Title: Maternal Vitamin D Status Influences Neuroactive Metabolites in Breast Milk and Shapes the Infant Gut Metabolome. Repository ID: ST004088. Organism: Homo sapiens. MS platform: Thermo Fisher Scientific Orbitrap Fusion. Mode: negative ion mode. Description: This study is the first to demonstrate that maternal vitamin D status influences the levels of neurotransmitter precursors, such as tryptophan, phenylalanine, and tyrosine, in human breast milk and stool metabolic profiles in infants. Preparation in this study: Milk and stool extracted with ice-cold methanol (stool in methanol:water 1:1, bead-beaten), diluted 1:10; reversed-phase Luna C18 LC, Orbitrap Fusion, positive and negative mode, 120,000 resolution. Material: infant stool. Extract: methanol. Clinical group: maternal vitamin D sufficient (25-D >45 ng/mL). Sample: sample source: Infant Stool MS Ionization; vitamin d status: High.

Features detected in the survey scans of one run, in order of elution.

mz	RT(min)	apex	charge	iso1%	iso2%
233.931	3.40	2.3e4	-	-	-
257.034	3.41	6.0e4	-	-	-
121.029	3.41	3.9e4	-	-	-
146.939	3.41	3.8e4	-	-	-
131.071	3.42	3.9e4	1	11	-
145.051	3.43	3.5e4	-	-	-
352.853	3.43	3.2e4	-	-	-
229.083	3.46	3.5e4	-	-	-
145.051	3.46	3.2e4	-	-	-
190.928	3.48	5.0e4	-	-	-
292.966	3.49	3.4e4	-	-	-
293.974	3.49	2.4e4	-	-	-
145.051	3.50	3.1e4	1	9	-
117.019	3.52	5.5e4	-	-	-
634.220	3.53	8.2e4	-	-	-
636.218	3.53	6.3e4	1	35	-
621.188	3.53	5.1e4	-	-	-
619.220	3.53	3.8e4	1	30	-
575.146	3.55	2.3e4	-	-	-
203.067	3.55	4.5e4	1	8	-
172.062	3.55	3.4e4	1	10	-
635.223	3.55	2.5e4	-	-	-
188.068	3.55	2.4e4	-	-	-
601.159	3.56	5.2e4	-	-	-
586.083	3.56	5.2e4	-	-	-
121.029	3.56	3.7e4	-	-	-
587.090	3.56	3.4e4	-	-	-
563.182	3.57	6.8e4	1	22	-
233.078	3.57	3.1e4	1	11	-
145.062	3.58	4.8e4	-	-	-
610.198	3.59	5.6e4	1	23	-
164.058	3.59	5.3e4	-	-	-
606.105	3.59	4.3e4	-	-	-
632.089	3.59	4.1e4	-	-	-
574.198	3.59	3.0e4	-	-	-
633.224	3.59	2.7e4	-	-	-
577.198	3.60	1.3e5	1	25	-
243.062	3.60	1.0e5	1	9	-
188.093	3.60	1.0e5	1	8	-
122.025	3.60	5.1e4	1	10	-
